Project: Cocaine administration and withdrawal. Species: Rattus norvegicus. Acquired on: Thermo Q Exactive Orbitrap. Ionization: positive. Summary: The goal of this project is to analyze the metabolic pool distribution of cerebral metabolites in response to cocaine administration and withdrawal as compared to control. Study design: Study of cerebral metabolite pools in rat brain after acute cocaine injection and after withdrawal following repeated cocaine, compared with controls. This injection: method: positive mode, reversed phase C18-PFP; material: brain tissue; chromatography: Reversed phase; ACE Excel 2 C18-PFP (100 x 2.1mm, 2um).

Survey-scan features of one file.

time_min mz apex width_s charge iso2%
1.33 488.7 6.1e5 2 1 4
1.33 673.4 5.8e5 2 - -
1.33 185.2 3.1e5 3 - -
1.33 182.2 2.3e5 2 1 -
1.33 917.2 1.4e5 1 1 -
1.33 261.8 1.3e5 2 - -
1.34 245.1 1.2e6 2 1 3
1.34 118.2 5.2e5 4 - -
1.34 326.1 1.7e5 2 1 -
1.36 196.1 6.6e5 2 1 8
1.36 174.2 1.4e5 2 - -
1.36 364.0 1.3e5 4 - -
1.37 119.1 2.9e5 2 - -
1.37 136.1 1.3e5 2 - -
1.38 238.1 8.5e5 2 1 -
1.39 181.1 2.3e5 3 - -
1.39 145.2 1.5e5 17 - -
1.39 386.0 2.5e5 2 1 9
1.39 364.9 1.3e5 3 - -
1.40 164.2 3.0e5 2 1 -
1.40 260.2 2.3e5 2 1 -
1.41 152.1 1.8e5 2 - -
1.41 175.2 1.4e5 2 - -
1.42 135.1 1.8e5 2 - -
1.42 346.0 1.5e5 4 1 -
1.44 132.1 5.7e7 2 1 -
1.44 262.8 2.1e6 2 1 2
1.44 262.2 7.2e5 3 - -
1.44 86.3 2.9e5 2 - -
1.44 476.7 1.7e5 2 1 -
1.45 252.1 5.6e5 2 1 2
1.45 538.0 2.2e5 2 1 9
1.45 276.1 2.2e5 2 1 -
1.48 284.0 7.6e5 2 1 2
1.48 268.9 1.4e6 2 1 2
1.48 536.8 1.0e6 2 1 3
1.48 551.1 1.2e5 2 - -
1.49 135.1 1.8e7 2 1 1
1.49 399.7 1.5e6 2 1 12
1.49 402.7 1.0e6 2 1 3
1.50 265.9 1.0e6 2 1 -
1.50 265.3 3.0e5 2 - -
1.50 399.0 2.3e5 3 - -
1.50 223.8 1.4e5 3 - -
1.50 132.1 4.5e7 3 1 -
1.50 262.8 1.8e6 2 1 -
1.50 262.1 4.0e5 2 - -
1.50 86.3 2.0e5 3 1 -
1.51 322.8 1.4e5 2 - -
1.55 159.1 3.1e5 2 1 -
1.56 126.1 2.7e5 2 - -
1.58 212.0 2.1e5 2 1 -
1.58 294.1 3.9e6 2 1 2
1.58 180.1 6.0e5 2 1 5
1.60 288.1 2.4e5 3 1 -
1.61 371.1 8.2e5 2 1 4
1.62 285.0 2.3e5 2 1 -
1.63 186.1 1.3e5 18 - -
1.64 162.1 2.6e5 2 - -
1.64 183.1 1.8e5 2 - -
1.66 198.1 2.9e5 2 1 -
1.67 285.0 1.8e5 2 - -
1.67 179.1 1.4e5 3 - -
1.71 133.2 1.3e5 2 - -
1.72 209.1 9.0e6 2 1 1
1.72 416.8 2.5e5 2 1 -
1.72 298.0 2.0e5 2 1 -
1.74 283.0 1.2e5 2 1 -
1.77 250.2 1.4e5 2 - -
1.78 290.1 1.3e5 2 1 -
1.79 195.9 1.5e5 8 - -
1.81 251.1 1.3e5 2 1 -
1.82 414.0 1.3e5 2 1 10
1.83 174.1 2.0e7 2 1 1
1.83 347.0 5.4e5 2 1 4
1.83 360.1 1.3e5 2 1 12
1.83 346.2 1.2e5 2 - -
1.84 339.0 4.7e5 2 1 -
1.84 247.2 2.3e5 2 1 -
1.84 151.2 1.5e5 2 - -
1.86 166.1 4.6e7 2 1 1
1.86 330.8 2.2e6 2 1 4
1.86 120.2 1.8e5 2 - -
1.86 415.7 2.1e5 2 1 -
1.86 225.1 1.4e5 3 - -
1.87 198.1 3.0e6 2 1 2
1.87 362.6 2.7e5 2 1 -
1.90 96.0 3.1e5 4 - -
1.91 328.1 2.5e6 2 1 -
1.91 360.2 2.4e5 2 1 -
1.91 455.5 1.7e5 2 1 -
1.95 196.0 2.9e5 3 - -
1.95 520.0 2.2e5 2 1 11
1.96 95.9 1.6e5 3 - -
1.97 133.1 1.4e5 3 - -
2.00 451.5 1.5e5 2 1 -
2.00 220.1 4.0e6 2 1 2
2.00 438.7 3.3e5 2 1 -
2.00 602.5 1.3e5 2 1 6
2.01 384.1 9.4e5 2 1 -
2.03 374.9 7.4e5 2 1 5
2.03 96.1 3.1e5 6 - -
2.03 473.3 1.4e5 2 1 16
2.03 374.2 1.4e5 2 - -
2.03 358.0 1.4e6 2 1 4
2.03 714.9 2.6e5 2 1 -
2.03 316.3 1.7e5 2 1 -
2.05 189.2 2.0e5 2 1 -
2.06 418.0 1.9e5 3 1 -
2.08 438.9 1.9e5 2 1 -
2.10 469.4 5.3e5 2 - -
2.10 625.4 3.7e5 2 - -
2.10 375.8 1.6e5 2 - -
2.11 403.2 1.5e5 2 1 -
2.12 162.1 2.1e5 2 - -
2.12 357.8 1.5e5 2 1 -
2.14 316.1 3.2e5 2 1 -
2.14 186.1 1.5e5 18 - -
2.16 367.1 7.2e5 2 1 3
2.18 210.2 1.4e7 2 1 2
2.18 209.3 1.5e6 2 - -
2.18 419.0 4.5e5 2 1 5
2.18 404.9 1.2e5 2 1 -
2.18 413.9 5.8e5 2 1 4
2.18 196.1 2.9e5 2 - -
2.19 413.2 1.5e5 2 - -
2.19 399.9 1.5e5 2 1 -
2.20 205.1 3.3e7 2 1 1
2.20 408.9 2.3e6 2 1 4
2.20 188.2 2.2e5 2 1 -
2.20 431.0 1.3e5 2 1 11
2.21 288.2 1.6e5 2 1 -
2.21 471.9 1.3e5 2 1 -
2.22 256.0 2.5e5 2 1 -
2.24 431.3 1.7e5 2 1 -
2.26 464.9 6.2e5 2 - -
2.27 316.2 1.5e5 2 1 -
2.28 459.6 2.9e5 3 - -
2.28 95.6 1.7e5 6 - -
2.29 612.2 1.6e5 3 - -
2.32 507.8 1.4e5 2 - -
2.33 130.2 2.9e6 2 1 -
2.34 96.1 2.4e5 2 - -
2.34 225.9 1.5e5 2 - -
2.37 146.1 2.7e5 2 - -
2.42 95.8 2.1e5 4 - -
2.42 527.0 1.3e5 2 - -
2.43 114.2 4.2e5 3 1 -
2.44 300.1 3.2e5 2 1 -
2.44 261.1 1.5e5 2 - -
2.45 596.1 1.6e5 2 - -
2.46 440.2 2.8e5 2 - -
2.47 571.3 1.3e5 2 - -
2.48 227.2 3.7e5 18 1 -
2.48 95.8 2.1e5 3 - -
2.48 653.1 1.3e5 2 1 -
2.48 435.8 1.6e5 3 1 -
2.49 469.6 6.8e5 2 - -
2.49 703.7 3.0e5 2 1 -
2.50 197.1 6.3e5 2 - -
2.50 198.1 2.3e5 2 - -
2.51 598.5 1.2e5 3 - -
2.52 598.1 1.5e5 4 - -
2.52 416.1 8.8e5 2 1 7
2.53 169.2 7.4e6 2 - -
2.53 186.1 2.8e6 2 - -
2.53 170.2 2.0e6 2 1 -
2.53 336.7 1.1e6 2 - -
2.53 187.0 8.0e5 2 1 -
2.53 337.9 4.9e5 2 1 -
2.53 359.0 4.2e5 2 - -
2.53 335.7 3.4e5 2 - -
2.53 360.0 2.2e5 2 1 15
2.53 191.2 1.9e5 2 - -
2.53 358.0 1.7e5 2 - -
2.53 446.9 1.6e5 2 - -
2.53 433.0 1.6e5 1 1 29
2.54 168.3 1.5e6 2 - -
2.54 574.9 1.4e5 2 - -
2.54 375.0 1.2e5 2 - -
2.55 352.9 7.2e5 2 1 8
2.55 351.9 3.1e5 2 - -
2.55 573.8 2.1e5 2 - -
2.55 261.2 2.7e5 2 1 -
2.55 589.9 1.4e5 2 - -
2.55 444.8 1.3e5 2 1 -
2.55 596.6 1.3e5 2 - -
2.56 185.1 5.8e6 3 - -
2.56 368.8 2.0e6 2 1 4
2.56 201.9 1.1e6 3 1 -
2.56 368.1 7.4e5 3 - -
2.56 385.7 2.3e5 3 - -
2.56 390.9 1.8e5 3 1 -
2.56 606.0 1.4e5 2 1 -
2.56 207.1 1.3e5 3 - -
2.57 201.3 2.4e5 4 - -
2.58 585.4 1.6e5 2 - -
2.59 402.9 1.4e5 3 - -
2.59 710.8 1.4e5 2 - -
2.59 194.1 1.3e5 3 - -
2.59 947.5 1.3e5 2 1 16
2.59 711.5 1.5e5 3 - -
2.60 95.9 2.3e5 8 - -
2.61 567.0 4.6e5 3 - -
2.61 415.7 2.5e5 2 1 7
2.61 357.0 2.0e5 2 1 7
2.61 401.8 7.9e5 3 - -
2.61 400.0 1.6e5 3 - -
2.61 453.8 1.3e5 3 - -
2.62 235.2 5.5e5 2 1 3
2.62 190.1 4.5e5 7 - -
2.62 195.9 2.0e5 7 - -
2.63 344.2 4.3e5 2 1 4
2.63 569.1 2.7e5 3 1 11
2.63 725.1 1.5e5 3 - -
2.63 580.2 1.3e5 2 1 26
2.65 627.8 2.1e5 3 1 -
2.66 488.6 1.4e5 3 1 -
2.67 563.9 1.9e5 2 - -
2.68 449.8 1.3e5 2 1 -
2.69 200.1 4.2e7 2 1 29
2.69 362.0 2.4e6 2 1 -
2.69 398.6 1.3e6 2 1 -
2.69 400.7 9.0e5 2 1 15
2.69 364.0 8.8e5 2 1 5
2.69 350.9 1.2e5 2 - -
2.70 398.0 2.0e5 2 - -
2.71 699.0 2.7e5 2 1 9
2.71 874.4 2.2e5 2 - -
2.71 559.5 1.5e5 3 1 -
2.72 669.8 3.4e5 4 - -
2.72 656.0 2.6e5 2 - -
2.73 656.6 3.0e6 2 - -
2.73 525.5 1.1e6 2 - -
2.73 875.1 6.5e5 3 - -
2.73 837.1 1.4e5 5 - -
2.74 502.9 7.7e5 3 - -
2.75 670.3 3.3e5 4 - -
2.75 95.8 2.9e5 2 - -
2.75 245.1 2.6e5 2 1 -
2.75 495.7 1.6e5 2 - -
2.76 539.1 2.7e5 2 1 -
2.78 739.6 4.6e5 4 - -
2.78 985.9 1.2e5 3 - -
2.79 740.0 5.2e5 2 - -
2.79 563.7 1.5e5 3 - -
2.79 388.2 4.1e5 2 1 6
2.79 652.3 1.6e5 4 - -
2.80 970.3 8.2e5 3 - -
2.80 808.6 3.4e5 4 - -
2.80 95.5 1.5e5 5 - -
2.80 727.4 1.4e5 2 - -
2.80 655.4 1.4e5 2 - -
2.81 969.9 4.9e5 3 - -
2.81 679.4 4.0e5 2 1 10
2.81 166.1 2.7e5 8 - -
2.81 698.4 2.1e5 2 1 -
2.81 673.2 2.0e5 2 - -
2.81 550.4 1.5e5 6 - -
2.82 510.0 8.8e5 2 - -
2.82 190.1 3.3e5 2 - -
2.82 682.5 2.3e5 3 - -
2.82 852.8 1.9e5 3 1 -
2.83 852.4 1.4e5 2 - -
2.84 377.2 4.3e6 2 1 3
2.84 752.6 3.1e5 2 1 -
2.86 236.0 1.6e5 2 - -
2.86 570.7 1.5e5 3 - -
2.86 666.9 1.4e5 2 - -
2.86 592.6 1.5e6 2 - -
2.86 506.5 6.3e5 2 1 -
2.86 634.9 4.8e5 4 1 -
2.86 674.7 2.9e5 2 - -
2.86 474.2 2.6e5 2 - -
2.87 789.5 6.4e5 2 - -
2.87 793.2 5.5e5 4 1 -
2.88 669.6 1.4e5 2 1 26
2.88 811.0 3.4e5 5 - -
2.88 973.4 3.4e5 3 1 -
2.88 624.2 2.0e5 3 - -
2.90 244.0 8.9e6 2 1 -
2.90 246.1 8.2e6 2 1 1
2.90 818.4 1.7e6 3 - -
2.90 972.8 5.9e5 4 - -
2.90 900.8 2.7e5 3 1 -
2.90 488.7 2.1e5 2 1 -
2.90 375.2 1.4e5 2 1 -
2.90 655.0 9.5e5 3 - -
2.90 819.1 6.9e5 4 - -
2.90 675.7 4.0e5 6 - -
2.90 546.0 3.2e5 2 - -
2.90 900.4 2.9e5 2 1 -
2.91 540.8 2.1e5 2 1 -
2.91 866.3 1.2e5 2 1 -
2.92 642.0 2.4e5 2 - -
2.92 197.2 1.9e5 2 - -
2.92 810.7 1.5e5 2 - -
2.92 855.2 1.3e5 2 1 -
2.92 599.2 4.8e5 2 - -
2.92 196.0 3.1e5 4 - -
2.93 648.6 1.5e5 3 - -
2.93 972.3 1.3e5 2 - -
2.94 702.4 2.0e6 2 - -
2.94 877.6 1.9e6 2 - -
2.94 432.2 4.5e5 2 1 -
2.94 585.5 3.7e5 2 1 -
2.94 701.8 3.4e5 2 - -
2.94 588.1 1.6e5 3 1 -
2.94 598.8 1.4e5 4 - -
2.94 479.8 3.0e5 3 1 7
2.94 734.6 1.8e5 2 - -
2.94 918.0 1.3e5 2 1 -
2.95 599.6 2.1e6 3 - -
2.95 799.0 9.0e5 3 - -
2.95 612.6 1.5e5 2 - -
2.96 724.2 2.5e5 4 1 -
2.96 638.5 2.3e5 3 1 -
2.96 798.3 1.6e5 2 - -
2.97 546.5 2.3e5 3 1 -
2.98 682.8 7.0e5 3 - -
2.98 708.8 3.6e5 2 1 -
2.98 910.1 2.0e5 3 1 -
2.98 532.0 1.7e5 2 - -
2.98 909.6 1.4e5 3 - -
2.98 600.7 1.2e5 2 1 -
2.99 596.1 1.4e6 3 - -
2.99 794.1 6.5e5 4 - -
2.99 477.0 3.2e5 3 - -
2.99 214.1 2.2e5 2 1 -
2.99 793.3 1.3e5 3 - -
3.00 729.1 5.7e5 2 1 10
3.00 794.6 3.3e5 3 - -
3.00 583.5 3.0e5 2 - -
3.00 590.2 2.8e5 2 - -
3.00 786.5 2.6e5 3 1 -
3.00 595.3 2.5e5 4 - -
3.00 971.6 1.5e5 3 - -
3.00 753.8 1.6e5 2 - -
3.01 679.4 3.8e5 3 - -
3.01 558.2 2.7e5 3 1 -
3.01 743.9 2.3e5 3 1 -
3.01 543.7 1.6e5 3 - -
3.01 765.8 1.3e5 3 - -
3.01 905.2 1.3e5 3 1 -
3.02 754.5 1.6e6 3 - -
3.02 603.8 7.5e5 2 - -
3.02 743.6 1.5e5 4 - -
3.02 744.4 1.2e5 3 1 -
3.02 673.6 1.3e5 4 1 -
3.03 959.2 3.3e5 3 1 -
3.04 767.5 7.7e5 3 1 7
3.04 639.8 3.5e5 2 - -
3.04 548.5 1.2e5 2 - -
3.04 771.0 8.2e5 2 - -
3.04 118.1 3.5e5 156 - -
3.04 617.0 1.9e5 2 - -
3.04 641.5 1.8e5 3 1 -
3.05 981.6 1.9e5 3 - -
3.05 718.9 1.4e5 3 - -
3.06 736.1 5.7e5 3 - -
3.06 589.1 2.9e5 2 - -
3.06 736.6 2.4e5 4 1 -
3.06 591.7 1.5e5 4 - -
3.07 476.3 3.5e5 2 1 8
3.07 980.9 1.5e5 3 - -
3.07 750.3 1.3e5 2 1 19
3.08 761.5 1.4e6 2 - -
3.08 609.3 7.3e5 2 - -
3.08 813.4 5.2e5 2 - -
3.08 760.8 1.8e5 2 - -
3.08 650.9 1.6e5 3 - -
3.09 160.1 4.2e5 2 1 -
3.09 732.5 3.8e5 3 1 -
3.09 376.1 2.5e5 3 1 -
3.09 828.6 1.3e5 3 1 -
3.10 139.2 5.3e5 2 1 -
3.10 757.5 1.6e5 3 - -
3.10 586.3 1.6e5 3 - -
3.10 976.3 1.6e5 2 1 -
3.10 814.8 1.4e5 2 - -
3.10 822.7 4.0e5 2 1 7
3.10 170.9 1.4e5 2 - -
3.11 234.1 2.5e6 2 1 2
3.11 217.1 1.5e6 2 1 2
3.11 662.5 3.6e5 2 1 -
3.11 606.5 3.1e5 3 1 -
3.11 95.9 2.6e5 6 - -
3.11 811.1 2.3e5 2 - -
3.11 449.7 2.1e5 2 - -
3.11 239.1 2.0e5 2 1 -
3.11 726.8 1.5e5 3 1 -
3.12 757.9 7.3e5 3 - -
3.13 757.0 1.4e5 3 - -
3.13 894.6 1.4e5 3 - -
3.13 752.0 2.2e5 2 1 -
3.14 716.3 5.0e5 3 1 -
3.14 597.0 1.7e5 3 - -
3.15 895.2 4.1e5 2 - -
3.15 186.1 1.5e5 20 - -
3.15 959.6 2.0e5 2 1 -
